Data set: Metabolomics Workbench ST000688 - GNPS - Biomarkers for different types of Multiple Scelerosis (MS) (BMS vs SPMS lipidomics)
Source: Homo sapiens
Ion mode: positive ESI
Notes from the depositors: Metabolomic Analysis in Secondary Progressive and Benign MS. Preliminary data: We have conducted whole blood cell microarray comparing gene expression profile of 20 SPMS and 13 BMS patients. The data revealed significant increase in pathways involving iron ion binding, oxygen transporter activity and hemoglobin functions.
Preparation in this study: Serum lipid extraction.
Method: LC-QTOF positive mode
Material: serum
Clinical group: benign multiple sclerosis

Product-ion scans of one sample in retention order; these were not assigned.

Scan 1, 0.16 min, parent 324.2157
Product m/z:
101.058 149.019 205.081 263.978 279.152
Relative:
253 9999 2846 341 4748

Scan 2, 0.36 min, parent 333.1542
Product m/z:
83.048 101.060 111.046 129.054 187.095 188.099 190.086 193.089 211.108 241.097 255.110 269.125 273.125 283.108 297.168 299.156 301.116 315.096 315.128 315.142 315.224 316.132
Relative:
431 720 901 975 9999 446 580 478 695 1431 2064 627 1138 1030 528 529 2466 442 801 781 645 544

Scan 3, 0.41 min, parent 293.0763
Product m/z:
112.896 136.940 293.076
Relative:
9999 1609 6503

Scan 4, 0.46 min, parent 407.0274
Product m/z:
112.896 136.940 160.900 210.871 234.916 243.018 307.081 308.850 309.049 324.908 325.017 407.027
Relative:
933 338 410 583 200 322 229 1815 9999 262 288 1820

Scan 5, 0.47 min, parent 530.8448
Product m/z:
94.932 136.940 138.935 176.873 202.970 234.916 236.916 276.899 284.973 292.875 332.896 334.892 351.058 372.829 432.858 433.058 433.079 448.979 449.125 471.097 495.147 530.846
Relative:
1002 5589 2754 2651 2628 7835 5543 2092 3487 2614 3143 9999 2846 3043 6420 1546 1427 2266 969 2977 1781 3518

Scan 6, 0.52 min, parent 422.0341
Product m/z:
271.939 293.204 294.188 302.186 303.187 376.258 377.260 422.029
Relative:
851 357 217 292 533 1717 9999 2367

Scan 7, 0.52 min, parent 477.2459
Product m/z:
60.084 102.128 376.257 377.262 477.246
Relative:
225 9999 610 206 3852

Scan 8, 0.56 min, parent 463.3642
Product m/z:
88.113 376.259 463.362
Relative:
7265 1191 9999

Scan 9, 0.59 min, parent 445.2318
Product m/z:
59.063 131.084 133.101 145.098 147.114 157.100 159.115 171.114 175.116 194.118 211.145 213.169 224.104 252.104 253.194 271.205 391.293 399.292 409.299 427.281 427.314 445.233
Relative:
4311 195 171 262 175 538 229 189 246 340 504 253 538 184 2018 3286 172 303 312 393 698 9999

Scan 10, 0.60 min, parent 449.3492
Product m/z:
74.098 133.064 297.134 298.135 302.188 376.259 432.209 449.347
Relative:
2193 83 73 101 66 1311 107 9999

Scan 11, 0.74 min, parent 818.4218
Product m/z:
119.086 135.080 281.138 331.131 387.192 397.201 404.218 415.211 432.204 432.242 818.428
Relative:
1017 313 474 1468 9999 233 1181 6147 362 3049 2179

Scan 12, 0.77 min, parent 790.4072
Product m/z:
331.129 387.191 399.243 404.219 414.211 415.218 773.375 790.405
Relative:
1460 9999 242 2336 414 274 2120 3244

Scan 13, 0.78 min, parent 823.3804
Product m/z:
409.174 437.193 823.378
Relative:
2455 9999 4289

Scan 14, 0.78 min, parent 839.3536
Product m/z:
425.147 437.192 451.225 452.230 453.166 453.232 839.348
Relative:
5014 270 355 417 9999 353 1738

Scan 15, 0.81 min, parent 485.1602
Product m/z:
88.112 89.120 98.919 279.232 281.244 307.232 325.089 343.096 365.199 390.342 404.363 414.347 425.142 425.191 432.351 441.320 443.139 449.354 450.329 450.369 468.375 485.160
Relative:
339 223 282 394 238 331 1508 681 361 280 855 1174 1934 389 688 397 795 300 301 1854 788 9999

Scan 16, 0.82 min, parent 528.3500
Product m/z:
83.088 88.113 89.057 100.113 141.121 375.290 379.277 391.284 429.233 468.144 472.135 493.385 511.401 528.353
Relative:
190 70 56 2798 106 230 58 118 246 129 97 627 740 9999

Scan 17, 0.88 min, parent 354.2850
Product m/z:
57.074 59.050 83.094 88.114 101.096 102.100 103.075 119.070 123.118 163.129 175.131 175.151 196.918 215.085 252.235 266.187 266.215 277.179 294.259 337.193 354.280
Relative:
211 1252 255 350 562 282 3409 102 103 816 2500 616 392 137 444 456 152 2636 1757 342 9999

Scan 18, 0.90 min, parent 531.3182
Product m/z:
59.062 289.177 307.186 331.128 351.133 369.141 387.193 411.182 425.158 429.161 471.135 471.237 473.266 475.156 489.119 489.245 513.355 529.630 531.319
Relative:
957 76 309 106 122 83 156 68 72 52 98 65 76 91 302 77 121 69 9999

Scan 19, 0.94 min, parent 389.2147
Product m/z:
88.115 93.080 131.087 164.074 175.013 189.129 263.017 281.025 291.232 302.972 316.139 329.165 329.210 332.134 333.135 336.299 344.159 371.319 372.202 372.233 372.319 389.214
Relative:
455 281 278 435 1123 250 629 305 310 316 539 308 462 663 1571 556 574 420 1368 304 421 9999

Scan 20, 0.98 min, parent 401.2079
Product m/z:
59.062 88.079 88.112 89.116 101.060 129.056 133.061 169.085 215.127 227.164 237.156 280.921 282.947 328.189 335.123 340.969 341.096 341.122 341.204 356.257 384.255 401.212
Relative:
9511 1247 6484 2158 261 393 299 337 381 391 400 580 582 705 317 639 2715 479 319 3464 3852 9999

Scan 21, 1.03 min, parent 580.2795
Product m/z:
104.106 119.086 133.085 230.248 239.148 301.145 302.148 417.298 520.323 521.209 580.279
Relative:
366 55 86 447 77 1044 217 153 57 2074 9999

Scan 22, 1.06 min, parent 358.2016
Product m/z:
91.055 115.040 147.119 149.024 205.087 253.146 256.964 263.237 274.973 277.182 277.251 281.245 299.260 305.243 309.217 309.240 313.141 341.095 341.232 341.267 341.298 358.201
Relative:
1880 894 337 4087 2287 663 5239 338 1144 809 925 1131 360 910 366 1815 5864 5971 1411 1091 385 9999

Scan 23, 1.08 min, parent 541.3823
Product m/z:
89.059 104.107 146.982 184.075 219.172 262.980 301.143 336.260 477.386 480.691 482.236 488.337 523.359 523.410 524.290 524.402 524.412 539.548 541.385
Relative:
55 155 100 53 115 147 135 83 57 113 1550 57 355 118 118 59 296 60 9999

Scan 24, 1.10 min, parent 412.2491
Product m/z:
83.088 88.112 100.112 193.062 320.253 359.293 371.155 376.321 377.303 395.313 412.249
Relative:
945 360 9999 320 550 1164 1554 596 746 458 3999

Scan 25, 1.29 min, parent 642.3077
Product m/z:
88.113 104.108 162.945 162.953 282.048 343.193 399.214 463.198 467.184 479.183 501.225 507.245 523.218 526.261 539.199 555.432 566.312 582.287 606.239 607.450 625.473 642.307
Relative:
178 490 62 154 108 898 193 278 157 265 108 272 688 1022 225 152 115 2829 357 119 161 9999

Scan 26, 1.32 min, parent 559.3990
Product m/z:
104.107 105.110 162.954 499.223 500.226 541.385 557.503 559.397
Relative:
1836 571 317 1755 9999 303 476 6132

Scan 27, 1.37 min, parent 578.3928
Product m/z:
104.107 184.073 502.329 520.339 578.391
Relative:
323 1616 658 9999 2080

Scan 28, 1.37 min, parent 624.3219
Product m/z:
104.107 105.111 262.082 461.203 483.247 503.187 507.247 521.215 542.321 564.303 566.322 607.451 624.322
Relative:
2207 384 288 3104 4289 678 518 416 9999 1670 1023 225 7666

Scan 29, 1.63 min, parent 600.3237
Product m/z:
89.060 104.107 105.110 133.086 146.981 177.111 313.275 415.255 437.204 459.248 497.217 518.321 540.304 583.440 600.325
Relative:
283 3034 678 481 294 320 345 1710 2382 3696 292 9999 683 615 5601

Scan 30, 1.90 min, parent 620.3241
Product m/z:
86.099 104.107 162.946 184.074 192.964 282.040 321.219 339.216 445.203 457.205 475.216 501.233 504.278 521.421 525.891 544.339 559.948 560.306 560.376 617.463 617.487 620.324
Relative:
119 500 108 443 65 59 156 86 649 305 190 366 722 106 253 122 110 1180 138 188 58 9999

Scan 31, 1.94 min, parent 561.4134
Product m/z:
104.106 105.110 281.170 283.186 289.174 337.236 501.237 502.241 517.173 543.398 543.479 559.524 559.597 561.411
Relative:
363 111 407 72 71 241 209 1538 84 189 74 84 116 9999

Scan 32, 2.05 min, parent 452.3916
Product m/z:
85.045 89.060 100.111 103.041 133.085 135.115 157.085 177.110 195.122 239.147 336.299 352.317 353.322 374.279 389.342 399.325 416.342 417.330 435.151 435.343 435.369 452.391
Relative:
449 809 1217 658 1630 377 610 647 679 8560 2378 1826 2851 1567 2674 1874 331 2271 676 2368 8334 9999

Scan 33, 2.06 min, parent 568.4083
Product m/z:
104.107 184.073 492.341 509.262 510.353 568.403
Relative:
321 1123 644 273 9999 1207

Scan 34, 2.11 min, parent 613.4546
Product m/z:
104.107 186.124 279.232 333.206 335.125 335.219 337.236 361.231 387.194 391.358 392.359 406.375 435.343 436.347 542.457 553.261 560.475 577.479 578.487 595.437 596.496 613.446
Relative:
338 56 81 63 156 144 77 115 87 62 127 93 56 116 69 97 589 129 1568 87 1087 9999

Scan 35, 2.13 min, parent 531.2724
Product m/z:
119.085 133.064 235.148 243.100 263.128 307.116 397.201 411.179 471.284 472.288 531.274
Relative:
6616 1179 349 303 268 339 622 682 193 1174 9999

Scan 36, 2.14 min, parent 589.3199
Product m/z:
59.062 309.205 311.216 337.234 339.251 426.330 504.344 531.364 553.425 571.434 589.328
Relative:
1323 195 165 217 281 53 82 87 62 272 9999

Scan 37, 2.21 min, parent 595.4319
Product m/z:
185.115 279.231 316.200 391.356 403.358 405.373 429.374 435.345 447.383 463.378 523.449 535.186 535.306 535.365 541.461 553.198 559.471 560.475 577.421 577.482 578.484 595.432
Relative:
68 187 318 253 68 233 98 183 144 164 69 406 226 82 188 78 1161 392 91 2019 171 9999

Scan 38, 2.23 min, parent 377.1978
Product m/z:
98.977 256.965 261.053 274.975 279.055 295.195 313.205 317.188 336.224 377.198
Relative:
335 3408 545 1842 282 5435 2541 375 304 9999

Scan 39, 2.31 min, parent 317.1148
Product m/z:
67.054 81.069 98.972 119.086 121.099 149.022 199.095 256.963 263.235 274.976 282.250 299.231 300.261 317.115
Relative:
178 392 650 475 240 399 615 7831 353 2993 732 1130 1510 9999

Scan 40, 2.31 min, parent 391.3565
Product m/z:
57.073 67.055 71.089 81.071 95.086 137.132 149.022 167.033 193.195 249.256 261.145 265.217 279.160 279.233 391.356
Relative:
222 274 208 506 262 580 9999 1269 217 363 375 354 1042 341 9989

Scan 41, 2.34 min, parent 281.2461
Product m/z:
55.057 65.040 69.071 83.085 91.053 98.974 121.039 122.031 123.036 135.115 149.022 150.025 151.027 165.118 205.083 206.087 206.097 207.091 207.171 245.224 263.235 281.247
Relative:
329 201 230 202 264 468 244 568 518 386 5746 7177 9999 285 317 239 239 923 399 260 970 1255

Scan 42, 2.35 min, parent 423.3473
Product m/z:
184.069 191.179 321.209 359.336 405.331 405.375 406.301 423.346
Relative:
201 68 266 281 647 1329 100 9999

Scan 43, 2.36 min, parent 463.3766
Product m/z:
88.115 97.104 145.098 151.149 319.263 342.011 403.213 403.358 427.360 427.383 445.328 445.363 445.376 445.403 463.375
Relative:
201 84 69 105 204 158 1196 287 266 59 120 181 362 121 9999

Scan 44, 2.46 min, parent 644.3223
Product m/z:
104.103 146.982 203.008 244.952 262.083 304.020 453.354 459.859 461.324 503.250 506.297 510.770 541.219 546.348 562.322 584.296 585.321 644.316
Relative:
154 146 279 141 1083 386 128 129 873 135 135 204 4426 879 1005 218 1904 9999

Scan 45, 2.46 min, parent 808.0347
Product m/z:
104.108 487.276 546.350 547.352 808.030
Relative:
460 2846 9999 1579 1813

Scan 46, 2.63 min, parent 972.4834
Product m/z:
581.243 637.307 638.311 654.333 655.335 972.484
Relative:
1307 9999 2114 3134 669 1540

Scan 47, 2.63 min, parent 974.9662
Product m/z:
581.240 582.247 637.304 638.309 639.310 654.331 655.332 659.287 660.289 966.448 966.953 974.958
Relative:
1267 273 9999 2337 254 1775 425 7392 1322 306 294 5180

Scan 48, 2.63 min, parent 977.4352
Product m/z:
659.288 659.789 660.292 977.438
Relative:
9999 266 1824 6567

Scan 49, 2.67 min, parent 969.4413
Product m/z:
642.315 643.315 644.321 651.302 651.804 659.289 660.294 661.326 662.326 969.454
Relative:
102 1355 217 1110 509 4768 1074 836 153 9999

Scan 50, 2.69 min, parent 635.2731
Product m/z:
337.207 353.199 354.204 355.216 373.224 581.243 599.489 617.447 633.428
Relative:
853 853 569 9999 4383 1120 1984 1422 843

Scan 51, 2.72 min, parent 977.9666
Product m/z:
659.288 659.789 660.291 661.294
Relative:
9999 687 5899 596

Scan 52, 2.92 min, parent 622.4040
Product m/z:
184.074 339.250 340.257 341.255 342.261 419.407 506.298 559.473 562.314 562.382 577.476 604.436 620.503 622.404
Relative:
2875 659 731 834 897 137 150 395 317 238 740 411 666 9999

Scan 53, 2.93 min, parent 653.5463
Product m/z:
59.062 59.082 525.178 581.235 635.391 637.301 653.548
Relative:
1723 164 814 1798 716 6249 9999

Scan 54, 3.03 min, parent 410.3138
Product m/z:
81.018 83.026 94.028 95.029 165.110 180.120 207.156 221.176 222.178 223.181 248.158 250.176 251.180 252.184 265.206 265.255 267.175 267.183 268.177 364.308 392.350 408.298
Relative:
1092 884 1176 709 624 976 1572 4639 6793 2510 1529 6360 9999 5860 1580 1580 1926 397 2384 4629 1441 8335

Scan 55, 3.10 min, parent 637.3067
Product m/z:
147.112 337.023 353.186 356.214 393.084 469.119 517.363 525.177 525.218 581.239 581.279 601.140 637.303
Relative:
114 518 118 95 442 368 186 1529 245 4682 364 123 9999

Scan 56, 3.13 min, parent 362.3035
Product m/z:
57.072 71.086 85.102 95.085 109.101 123.116 253.251 271.263 327.288 345.299 362.300
Relative:
373 395 261 397 277 292 2990 467 9999 5566 551

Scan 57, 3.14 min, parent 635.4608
Product m/z:
59.062 59.082 329.241 335.182 337.203 353.195 355.215 373.224 575.417 579.257 633.433 635.457
Relative:
96 54 1307 57 187 58 834 494 56 75 78 9999

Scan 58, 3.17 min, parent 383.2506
Product m/z:
301.140 323.225 341.235 359.247 383.254
Relative:
906 9999 4047 643 3169

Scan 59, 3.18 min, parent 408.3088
Product m/z:
81.018 94.026 150.087 164.103 178.120 192.134 195.121 206.149 220.165 221.174 222.181 236.163 249.207 250.177 266.172 278.208 294.202 307.249 362.301 391.343 406.292 408.310
Relative:
1593 829 691 1036 1178 851 1771 1658 917 7499 811 1004 3105 9999 4365 2355 1400 1097 4004 1108 3064 9857

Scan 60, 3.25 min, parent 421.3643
Product m/z:
113.001 169.025 214.951 231.015 256.999 275.009 282.023 314.003 321.149 326.043 333.279 338.201 339.205 347.297 376.262 389.298 389.315 403.322 403.355 404.144 421.364
Relative:
195 390 89 66 107 72 58 82 228 94 63 80 277 130 67 51 63 81 297 64 9999

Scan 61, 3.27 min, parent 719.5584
Product m/z:
184.073 301.139 329.243 393.275 413.265 441.297 467.309 599.186 621.450 637.414 657.380 657.436 659.289 659.438 677.300 717.186 717.246 719.561
Relative:
162 53 238 58 729 73 88 57 58 272 60 52 183 94 395 62 386 9999

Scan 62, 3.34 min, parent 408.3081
Product m/z:
81.019 94.026 136.072 149.022 150.087 164.103 178.119 192.135 195.121 206.150 220.166 221.174 222.181 236.160 248.161 249.169 250.177 266.171 294.167 362.302 391.341 408.308
Relative:
1477 633 337 251 654 754 1012 599 300 1109 934 8056 427 559 559 463 9999 2856 586 2932 241 3652

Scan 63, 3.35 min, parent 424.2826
Product m/z:
96.993 109.999 133.086 166.062 208.108 222.126 236.146 237.148 239.147 252.136 265.142 266.150 282.149 310.141 323.224 341.234 359.246 378.277 389.280 407.333 424.281
Relative:
643 165 208 207 156 634 246 7558 270 412 251 2002 245 323 2352 1211 160 686 207 518 9999
